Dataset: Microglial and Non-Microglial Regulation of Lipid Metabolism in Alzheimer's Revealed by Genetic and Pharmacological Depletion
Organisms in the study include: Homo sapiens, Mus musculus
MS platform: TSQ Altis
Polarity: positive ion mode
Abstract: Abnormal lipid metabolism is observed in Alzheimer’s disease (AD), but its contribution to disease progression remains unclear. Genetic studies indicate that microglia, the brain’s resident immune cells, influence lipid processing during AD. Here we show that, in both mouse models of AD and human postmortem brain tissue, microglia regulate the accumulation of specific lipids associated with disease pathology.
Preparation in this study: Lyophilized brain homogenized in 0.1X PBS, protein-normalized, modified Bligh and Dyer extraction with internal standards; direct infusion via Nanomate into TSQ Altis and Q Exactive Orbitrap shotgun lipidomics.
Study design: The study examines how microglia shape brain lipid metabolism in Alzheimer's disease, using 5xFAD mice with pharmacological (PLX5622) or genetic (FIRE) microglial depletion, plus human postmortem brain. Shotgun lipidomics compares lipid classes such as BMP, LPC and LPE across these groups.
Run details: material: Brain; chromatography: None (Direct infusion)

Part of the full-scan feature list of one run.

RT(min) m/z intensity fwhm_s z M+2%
5.23 665.2 2.1e5 17 - -
5.23 689.0 1.9e5 11 - -
5.23 653.8 1.9e5 6 - -
5.23 706.1 1.9e5 9 - -
5.23 676.9 1.7e5 9 - -
5.24 867.7 2.3e5 8 - -
5.24 895.0 2.1e5 6 - -
5.24 689.3 2.0e5 4 - -
5.24 966.2 1.8e5 7 - -
5.24 715.0 1.6e5 17 - -
5.26 903.1 2.2e5 5 - -
5.26 911.0 2.0e5 7 - -
5.26 934.9 1.9e5 5 - -
5.26 950.0 1.8e5 7 - -
5.26 913.0 1.8e5 6 - -
5.27 904.0 2.2e5 5 - -
5.27 732.2 2.1e5 14 - -
5.27 727.0 1.9e5 7 - -
5.28 886.0 2.4e5 6 - -
5.28 751.2 2.3e5 5 - -
5.28 619.6 2.2e5 19 - -
5.28 656.9 2.2e5 19 - -
5.28 990.7 2.1e5 15 - -
5.28 648.0 2.1e5 5 - -
5.28 899.7 1.8e5 7 - -
5.28 982.1 1.8e5 11 - -
5.28 986.0 1.5e5 14 - -
5.30 663.1 2.2e5 6 - -
5.30 611.3 2.2e5 30 - -
5.30 611.9 2.0e5 8 - -
5.30 887.9 1.7e5 8 - -
5.31 906.2 2.1e5 6 - -
5.31 659.2 2.1e5 15 - -
5.31 974.3 2.1e5 18 1 -
5.32 642.8 2.4e5 19 - -
5.32 689.9 2.2e5 21 - -
5.32 926.6 2.0e5 39 - -
5.32 992.6 1.8e5 266 - -
5.32 686.0 1.7e5 18 - -
5.32 882.9 1.6e5 16 - -
5.32 733.7 1.5e5 5 - -
5.34 663.8 2.3e5 19 - -
5.34 928.2 2.3e5 6 1 -
5.34 983.0 1.8e5 8 - -
5.35 725.8 2.2e5 10 - -
5.35 643.9 2.2e5 24 - -
5.35 967.9 1.6e5 7 - -
5.36 870.9 2.4e5 22 - -
5.36 729.5 2.2e5 15 - -
5.36 721.0 2.1e5 11 - -
5.36 962.0 1.9e5 5 1 -
5.38 827.2 2.0e5 10 - -
5.38 659.7 1.9e5 22 - -
5.38 627.5 1.9e5 17 - -
5.39 916.1 2.3e5 9 - -
5.39 620.8 2.0e5 5 - -
5.39 994.2 2.0e5 9 - -
5.39 955.1 1.8e5 22 - -
5.40 913.9 2.3e5 7 1 -
5.42 614.2 2.1e5 6 - -
5.42 895.7 2.1e5 8 - -
5.42 656.0 2.1e5 15 - -
5.42 757.7 2.1e5 9 - -
5.42 900.1 2.0e5 9 - -
5.42 872.2 2.0e5 14 - -
5.42 718.2 1.7e5 10 - -
5.42 715.9 1.5e5 7 - -
5.43 944.1 2.3e5 22 - -
5.43 976.1 1.5e5 14 - -
5.43 933.2 1.1e5 7 - -
5.44 873.4 2.3e5 30 - -
5.44 644.6 2.3e5 8 - -
5.44 924.5 2.1e5 16 - -
5.44 909.0 2.0e5 22 - -
5.44 672.5 1.9e5 14 - -
5.44 620.3 1.9e5 28 - -
5.44 993.1 1.9e5 10 - -
5.44 750.9 1.6e5 6 - -
5.44 678.2 1.5e5 8 - -
5.46 618.0 2.2e5 18 - -
5.46 659.6 2.1e5 26 - -
5.46 728.8 2.1e5 10 - -
5.46 758.9 1.9e5 6 - -
5.46 935.0 1.8e5 10 1 -
5.46 991.2 1.8e5 5 - -
5.46 934.1 1.4e5 6 - -
5.46 881.9 1.2e5 5 - -
5.47 660.9 1.8e5 8 - -
5.47 977.0 1.7e5 5 - -
5.47 873.9 1.7e5 6 - -
5.48 621.2 2.3e5 18 - -
5.48 671.9 2.2e5 20 - -
5.48 654.7 2.1e5 15 - -
5.48 927.4 1.5e5 7 - -
5.50 963.6 2.1e5 43 - -
5.50 973.8 2.1e5 17 - -
5.50 923.1 1.9e5 14 - -
5.50 732.1 1.7e5 4 - -
5.50 973.0 1.1e5 7 - -
5.51 904.1 2.3e5 3 - -
5.51 628.2 2.3e5 10 - -
5.51 656.5 2.0e5 31 - -
5.51 998.6 1.6e5 3 - -
5.51 697.1 1.4e5 6 - -
5.52 664.3 2.3e5 21 - -
5.52 701.7 2.2e5 9 - -
5.52 619.3 2.1e5 6 - -
5.52 911.0 1.9e5 10 - -
5.52 918.9 1.7e5 10 - -
5.54 979.8 2.3e5 10 - -
5.54 961.9 2.2e5 5 - -
5.54 977.4 2.1e5 33 - -
5.54 929.2 1.1e5 7 - -
5.55 925.5 2.1e5 20 - -
5.55 901.1 2.1e5 12 - -
5.55 728.0 2.0e5 6 - -
5.55 713.8 1.7e5 6 - -
5.56 772.9 2.3e5 8 - -
5.56 673.3 2.0e5 15 - -
5.56 888.1 1.9e5 14 - -
5.56 635.2 1.7e5 5 - -
5.56 665.6 1.7e5 26 - -
5.58 618.9 2.3e5 20 - -
5.58 624.2 2.2e5 38 - -
5.58 958.3 2.1e5 20 - -
5.58 986.2 1.9e5 10 - -
5.58 663.0 1.8e5 14 - -
5.58 845.9 1.6e5 6 - -
5.59 888.8 2.3e5 7 - -
5.59 941.2 2.3e5 6 1 -
5.59 998.4 2.3e5 9 - -
5.59 609.8 2.2e5 13 - -
5.59 925.9 1.8e5 9 - -
5.60 875.5 2.2e5 18 - -
5.60 919.4 2.2e5 17 - -
5.60 658.8 2.1e5 18 - -
5.60 615.7 2.0e5 26 - -
5.60 976.7 1.7e5 5 - -
5.60 603.1 1.3e5 5 - -
5.62 752.0 2.4e5 9 - -
5.62 619.9 1.9e5 10 - -
5.62 917.8 1.8e5 16 - -
5.62 744.0 1.8e5 7 - -
5.62 987.7 1.7e5 5 - -
5.63 971.4 2.1e5 13 - -
5.63 731.0 2.0e5 9 - -
5.63 936.7 1.7e5 4 - -
5.64 638.2 2.3e5 14 - -
5.64 925.0 2.1e5 10 - -
5.64 927.0 2.0e5 20 - -
5.64 658.1 1.7e5 14 - -
5.64 612.2 1.6e5 11 - -
5.66 897.1 2.3e5 3 - -
5.66 715.9 2.0e5 7 - -
5.66 745.2 1.9e5 14 - -
5.66 992.0 1.1e5 12 - -
5.67 720.3 2.3e5 9 - -
5.67 642.5 2.3e5 17 - -
5.67 656.7 1.9e5 13 - -
5.67 922.0 1.8e5 6 - -
5.67 726.9 1.8e5 11 - -
5.68 868.2 2.3e5 9 - -
5.68 972.5 2.2e5 34 - -
5.68 999.1 1.8e5 9 - -
5.70 982.7 2.3e5 10 - -
5.70 929.0 2.1e5 6 - -
5.70 891.9 1.8e5 14 - -
5.70 872.0 1.8e5 10 - -
5.70 900.0 1.6e5 14 - -
5.70 655.1 1.5e5 10 - -
5.71 647.0 2.4e5 9 - -
5.71 661.4 2.3e5 12 - -
5.71 644.5 2.1e5 25 - -
5.71 685.0 2.0e5 19 - -
5.71 611.0 2.0e5 9 - -
5.71 987.4 1.9e5 23 1 -
5.71 611.9 1.9e5 18 - -
5.71 935.1 1.7e5 7 - -
5.71 667.9 1.7e5 16 - -
5.71 916.8 1.6e5 4 - -
5.71 864.1 1.1e5 6 - -
5.72 620.9 2.2e5 30 - -
5.72 601.0 2.2e5 10 - -
5.72 990.7 2.2e5 10 - -
5.72 997.9 2.1e5 5 - -
5.72 873.6 1.9e5 6 - -
5.72 985.0 1.6e5 10 - -
5.72 674.1 1.5e5 9 - -
5.72 940.9 1.4e5 6 - -
5.74 998.5 2.3e5 40 - -
5.74 641.3 2.2e5 5 - -
5.74 959.9 2.2e5 9 - -
5.74 664.0 1.9e5 8 - -
5.74 672.4 1.8e5 13 - -
5.75 713.6 2.3e5 8 - -
5.75 706.1 2.3e5 21 - -
5.75 995.3 2.1e5 14 - -
5.75 619.6 1.9e5 24 - -
5.75 773.0 1.4e5 6 - -
5.76 697.9 2.4e5 10 - -
